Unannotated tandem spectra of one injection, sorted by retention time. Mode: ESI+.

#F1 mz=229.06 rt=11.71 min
78.1095	13
78.9500	15
83.0864	28
88.0765	26
133.8844	15
137.0128	16
183.9566	16
197.0045	14
211.0479	21
229.0574	100

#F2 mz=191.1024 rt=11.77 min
62.0611	100
84.0453	21
127.0870	3
128.0711	34
130.0503	21
173.0926	18
174.0766	61
175.0804	3
191.1030	24

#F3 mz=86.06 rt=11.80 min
53.0033	6
68.0506	5
69.0345	100
86.0609	32

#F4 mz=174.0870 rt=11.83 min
60.0567	7
70.0661	61
71.0501	10
88.0765	4
98.9851	6
112.0877	4
114.0556	100
115.0396	3
115.0589	4
128.0712	16
130.0983	4
174.0882	41

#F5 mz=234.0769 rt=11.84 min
112.0739	16
144.9935	78
217.0574	3
234.0778	100

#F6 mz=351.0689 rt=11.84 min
54.0362	2
64.9738	2
89.9841	2
92.9446	2
119.9459	2
129.1019	3
212.8563	2
219.1183	2
248.1406	37
266.1507	24
292.3273	3
323.3066	3
345.8973	2
351.0692	100

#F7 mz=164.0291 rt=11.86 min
62.9828	64
86.0179	3
88.8968	3
101.0094	4
105.0342	15
105.1003	3
119.0195	28
120.0037	42
137.0295	5
142.0354	100
160.0459	21
164.0300	43

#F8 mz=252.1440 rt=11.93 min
51.9219	1
69.0345	2
96.9957	2
98.9849	37
101.1088	2
104.1078	31
117.0914	2
132.1023	4
167.0807	2
241.9846	2
252.1449	100

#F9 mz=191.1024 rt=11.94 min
62.0611	100
84.0453	24
128.0712	36
130.0506	23
149.0239	10
173.0923	14
174.0766	64
191.1029	24

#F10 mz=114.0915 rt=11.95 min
53.0033	1
56.0453	1
57.0709	1
68.0505	8
69.0344	1
69.0708	5
70.0662	1
79.0552	10
95.0613	2
96.0816	5
97.0657	1
114.0920	100

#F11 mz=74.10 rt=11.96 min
56.0506	18
57.0346	4
74.0974	100

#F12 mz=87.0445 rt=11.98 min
53.0033	4
68.0504	5
69.0345	84
70.0378	9
87.0449	100

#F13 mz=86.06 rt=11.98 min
53.0033	5
68.0505	5
69.0345	100
86.0609	30

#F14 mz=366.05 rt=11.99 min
116.8741	9
135.9824	13
149.9983	52
151.8353	9
161.0140	82
175.0294	100
203.0361	10
203.0573	8
204.0075	11
219.0197	39
233.0721	18
263.0091	44
277.0619	20
366.0483	42

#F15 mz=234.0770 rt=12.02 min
112.0739	24
144.9935	96
234.0775	100

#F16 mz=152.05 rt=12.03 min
58.0663	14
59.0741	19
134.0605	2
147.0987	1
152.0474	100

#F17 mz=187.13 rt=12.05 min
83.0865	14
88.0224	94
105.0486	3
142.0691	3
187.1268	100

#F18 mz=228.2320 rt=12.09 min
51.9571	2
104.1077	3
228.2327	100

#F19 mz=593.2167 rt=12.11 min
50.9958	2
58.9504	1
68.9731	2
106.0479	2
120.0431	2
244.0813	4
346.1118	3
357.1956	2
429.1493	13
447.1595	29
448.1588	2
593.2179	100

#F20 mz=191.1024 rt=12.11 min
57.9201	3
62.0611	100
67.9188	3
84.0453	20
120.9501	4
127.0881	4
128.0713	45
130.0503	21
149.0239	42
150.0272	6
173.0304	6
173.0932	14
174.0768	62
185.0151	4
191.1033	24

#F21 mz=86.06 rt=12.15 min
53.0033	5
68.0505	5
69.0345	100
86.0609	44

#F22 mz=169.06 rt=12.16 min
95.0612	16
124.0374	5
151.0483	100
152.0324	49
169.0589	20

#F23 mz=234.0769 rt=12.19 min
112.0738	24
144.9935	90
234.0777	100

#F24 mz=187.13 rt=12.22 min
83.0865	15
88.0224	90
130.9390	5
142.0691	7
187.1269	100

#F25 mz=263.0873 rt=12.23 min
102.0558	3
130.0504	100
131.0541	3
144.0660	18
217.0829	4
235.0930	6
263.0881	11

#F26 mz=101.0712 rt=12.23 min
55.0554	7
56.0506	31
59.0615	16
84.0453	100
85.0487	3

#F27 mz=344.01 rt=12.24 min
70.9428	4
88.9531	4
112.1002	30
112.9403	11
130.9510	7
172.0143	11
184.0499	3
228.0036	9
241.0114	13
300.0249	100
301.0278	4
302.0202	17

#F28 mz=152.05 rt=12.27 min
54.0210	1
58.0662	14
59.0740	17
134.0605	2
152.0477	100

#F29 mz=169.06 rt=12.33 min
93.0580	3
95.0612	10
109.0771	4
128.9514	6
146.9622	6
151.0483	100
152.0322	47
152.0709	12
169.0591	15

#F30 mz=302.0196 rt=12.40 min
70.0661	18
71.9303	9
72.9381	16
90.9486	15
99.0924	4
99.9490	13
112.1002	100
114.9358	18
115.9799	3
116.9513	9
117.9594	3
130.9669	10
132.9461	16
148.9775	7
157.0064	11
174.0093	20
186.0461	9
212.0252	8
217.0273	3
230.0001	15
243.0068	23
258.1460	4
261.0182	14
302.0205	96

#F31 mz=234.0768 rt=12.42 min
88.0226	3
102.0558	4
112.0739	19
118.0622	3
144.9935	88
174.0761	4
234.0777	100

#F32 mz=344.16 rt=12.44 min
62.0611	100
112.1001	12
112.9402	4
116.0714	4
228.0034	3
300.0250	45
301.0302	4

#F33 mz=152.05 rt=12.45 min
58.0662	14
58.9325	1
59.0740	19
124.0757	1
152.0477	100

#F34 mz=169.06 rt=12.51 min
109.0768	3
124.0373	4
151.0483	100
152.0323	52
152.0714	4
169.0595	18

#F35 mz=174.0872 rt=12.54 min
60.0567	8
70.0661	71
71.0502	13
88.0766	5
98.9850	9
112.0876	4
114.0556	100
128.0714	5
130.0981	4
174.0881	56

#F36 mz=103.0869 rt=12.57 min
60.0818	8
69.0345	8
86.0609	100
87.0449	26

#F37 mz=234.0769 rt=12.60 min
112.0740	25
144.9935	90
234.0779	100

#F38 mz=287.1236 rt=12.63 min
114.0556	4
142.0872	4
155.0431	16
186.0767	86
187.0799	6
197.0929	7
198.0733	6
287.1242	100

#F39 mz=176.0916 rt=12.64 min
70.0660	2
87.0449	49
90.0558	17
98.0608	48
116.0712	72
117.0745	3
140.0710	29
158.0813	3
159.0147	5
159.9986	11
176.0921	100

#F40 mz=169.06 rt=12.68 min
92.0505	3
95.0612	6
109.0767	4
124.0875	4
126.1033	3
151.0483	100
152.0323	44
152.0712	12
169.0596	21

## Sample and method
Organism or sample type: Geodermatophilaceae_bacterium
Acquired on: Q Exactive
Study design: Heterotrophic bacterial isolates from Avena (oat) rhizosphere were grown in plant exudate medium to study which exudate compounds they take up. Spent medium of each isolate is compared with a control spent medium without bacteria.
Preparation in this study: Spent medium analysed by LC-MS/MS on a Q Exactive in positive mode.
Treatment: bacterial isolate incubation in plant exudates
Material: spent medium
Method: Q Exactive, positive mode, LC-MS/MS
Strain: URHA0031
Data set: Avena isolates exudates uptake
MassIVE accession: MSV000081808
